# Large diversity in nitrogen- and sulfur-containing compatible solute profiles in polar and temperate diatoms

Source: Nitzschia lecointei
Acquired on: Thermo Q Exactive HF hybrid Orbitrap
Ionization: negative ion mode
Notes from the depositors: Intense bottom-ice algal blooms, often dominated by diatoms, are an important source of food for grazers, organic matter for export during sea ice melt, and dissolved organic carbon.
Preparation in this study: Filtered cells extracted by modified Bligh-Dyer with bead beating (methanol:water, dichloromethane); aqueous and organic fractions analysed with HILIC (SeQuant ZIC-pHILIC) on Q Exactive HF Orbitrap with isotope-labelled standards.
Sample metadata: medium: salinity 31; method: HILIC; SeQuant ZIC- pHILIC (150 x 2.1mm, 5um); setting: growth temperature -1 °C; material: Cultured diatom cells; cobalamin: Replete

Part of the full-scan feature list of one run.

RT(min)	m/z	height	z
6.40	61.027	3.0e5	-
6.40	457.867	2.6e5	-
6.40	332.883	1.9e5	-
6.40	346.880	1.3e5	-
6.40	96.008	1.1e5	-
6.43	264.737	2.0e5	-
6.43	61.010	1.7e5	-
6.43	219.898	1.3e5	-
6.45	158.844	3.8e5	-
6.45	307.678	1.2e5	-
6.45	145.051	9.4e4	-
6.46	162.840	3.6e5	-
6.46	455.870	2.0e5	-
6.46	73.028	1.2e5	-
6.48	179.844	2.6e5	-
6.48	60.973	1.5e5	-
6.48	114.019	1.1e5	-
6.50	134.035	1.2e5	-
6.51	60.869	4.8e5	-
6.53	160.842	6.6e5	-
6.53	61.017	2.3e5	-
6.54	262.739	1.7e5	-
6.56	207.898	2.3e5	-
6.57	146.045	1.1e5	-
6.59	60.957	3.0e5	-
6.59	475.860	1.5e5	-
6.61	176.849	1.1e5	-
6.62	330.885	2.0e5	-
6.62	167.851	1.2e5	-
6.62	304.681	1.1e5	-
6.65	459.865	2.4e5	-
6.65	473.862	2.3e5	-
6.67	221.896	2.3e5	-
6.67	87.044	1.9e5	-
6.67	61.010	1.6e5	-
6.67	60.973	1.4e5	-
6.68	105.045	3.5e5	-
6.68	145.051	3.3e5	-
6.68	61.027	2.6e5	-
6.68	86.024	2.6e5	-
6.68	150.066	2.2e5	-
6.68	163.062	1.8e5	-
6.68	114.019	1.7e5	-
6.68	392.820	1.5e5	-
6.71	61.115	5.2e5	-
6.71	130.040	4.3e5	-
6.71	118.040	2.6e5	-
6.71	61.017	2.5e5	-
6.73	63.999	1.5e5	-
6.74	233.932	1.4e5	-
6.78	339.904	2.1e5	-
6.79	61.027	2.6e5	-
6.79	164.035	1.1e5	-
6.81	227.436	2.0e5	-
6.82	148.051	3.1e5	-
6.82	110.035	2.7e5	-
6.82	107.024	1.7e5	-
6.82	122.035	1.7e5	-
6.82	178.847	1.4e5	-
6.82	96.008	1.4e5	-
6.82	115.039	1.2e5	-
6.84	176.849	1.0e5	-
6.84	146.024	1.0e5	-
6.87	299.685	2.7e5	-
6.89	131.035	3.0e5	-
6.89	60.979	2.5e5	-
6.89	121.051	2.1e5	-
6.89	118.040	1.8e5	-
6.92	224.763	2.3e5	-
6.92	346.880	1.2e5	-
6.92	392.820	1.1e5	-
6.93	114.935	4.6e5	-
6.93	181.842	2.1e5	-
6.93	258.908	1.7e5	-
6.93	115.075	1.6e5	-
6.95	61.027	3.4e5	-
6.95	164.034	1.2e5	-
6.95	117.018	1.0e5	-
6.96	256.910	1.6e5	-
6.98	167.851	1.4e5	-
7.01	311.169	1.4e5	-
7.04	132.056	6.7e5	-
7.04	92.024	5.8e5	-
7.04	81.045	3.8e5	-
7.04	107.024	3.4e5	-
7.04	84.008	2.2e5	-
7.04	137.940	1.1e5	-
7.04	112.998	1.0e5	-
7.06	88.003	1.3e5	-
7.07	114.935	4.1e5	-
7.07	60.957	2.7e5	-
7.07	169.849	2.0e5	-
7.07	227.439	2.0e5	-
7.07	73.028	1.4e5	-
7.10	214.080	2.4e5	-
7.10	100.984	1.4e5	-
7.12	61.017	6.5e5	-
7.12	178.847	1.5e5	-
7.12	392.820	1.0e5	-
7.13	176.849	8.9e4	-
7.15	60.947	4.2e5	-
7.15	302.683	1.2e5	-
7.17	115.075	1.6e5	-
7.17	154.965	1.3e5	-
7.18	176.983	2.7e5	-
7.18	61.009	1.3e5	-
7.18	115.039	1.2e5	-
7.20	61.027	2.7e5	-
7.20	213.074	2.4e5	-
7.20	313.007	1.8e5	-
7.21	61.036	3.2e5	-
7.21	439.054	1.4e5	-
7.23	254.927	1.8e5	-
7.23	129.038	1.7e5	-
7.23	155.037	1.1e5	-
7.24	227.436	2.5e5	-
7.24	167.057	9.6e4	-
7.26	60.957	3.2e5	-
7.26	151.062	1.9e5	-
7.26	312.015	1.8e5	-
7.26	96.056	1.4e5	-
7.26	306.679	1.3e5	-
7.29	130.086	5.4e5	-
7.29	257.734	3.2e5	-
7.29	227.439	2.2e5	-
7.29	87.008	1.0e5	-
7.31	61.115	5.9e5	-
7.31	60.869	5.8e5	-
7.31	82.029	3.4e5	-
7.31	148.051	2.6e5	-
7.31	61.010	1.7e5	-
7.31	114.019	1.3e5	-
7.32	61.017	3.1e5	-
7.34	164.035	8.7e4	-
7.35	259.732	2.5e5	-
7.35	60.978	2.5e5	-
7.35	255.736	1.5e5	-
7.35	176.817	1.2e5	-
7.37	91.029	5.8e5	-
7.37	120.056	5.1e5	-
7.37	133.051	4.0e5	-
7.37	131.035	3.8e5	-
7.37	121.051	3.5e5	-
7.37	61.027	2.8e5	-
7.37	118.040	2.4e5	-
7.37	150.066	2.2e5	-
7.37	175.062	1.8e5	-
7.37	224.763	1.2e5	-
7.38	96.976	2.1e5	-
7.38	115.075	1.5e5	-
7.40	215.781	1.9e5	-
7.40	227.201	8.9e4	-
7.41	213.784	2.0e5	-
7.41	123.901	1.9e5	-
7.41	61.006	1.9e5	-
7.41	87.044	1.6e5	-
7.41	96.984	1.1e5	-
7.43	65.013	5.0e5	-
7.43	134.035	3.0e5	-
7.43	105.045	2.7e5	-
7.43	123.055	2.4e5	-
7.43	163.062	2.4e5	-
7.43	124.051	1.9e5	-
7.43	110.035	1.8e5	-
7.44	61.027	2.7e5	-
7.46	68.013	2.3e5	-
7.46	176.817	1.4e5	-
7.46	143.107	1.4e5	-
7.46	138.066	1.3e5	-
7.46	311.169	9.8e4	-
7.46	141.001	9.8e4	-
7.49	178.815	1.7e5	-
7.51	199.170	1.3e5	-
7.52	160.842	2.0e5	-
7.52	256.910	1.9e5	-
7.52	211.786	9.9e4	-
7.54	214.081	1.9e5	-
7.54	346.872	9.2e4	-
7.54	146.024	7.7e4	-
7.55	323.150	1.2e5	-
7.57	60.979	2.3e5	-
7.57	258.908	2.0e5	-
7.57	111.055	1.6e5	-
7.58	92.024	3.4e5	-
7.60	129.038	1.9e5	-
7.61	61.027	2.1e5	-
7.63	99.019	1.0e5	-
7.63	91.021	9.5e4	-
7.63	334.989	8.0e4	-
7.64	170.832	8.9e4	-
7.66	130.040	5.9e5	-
7.66	91.029	5.6e5	-
7.66	131.035	5.6e5	-
7.66	121.051	4.9e5	-
7.66	157.051	4.3e5	-
7.66	105.045	3.9e5	-
7.66	118.040	3.9e5	-
7.66	171.067	3.8e5	-
7.66	152.995	3.3e5	-
7.66	159.067	2.9e5	-
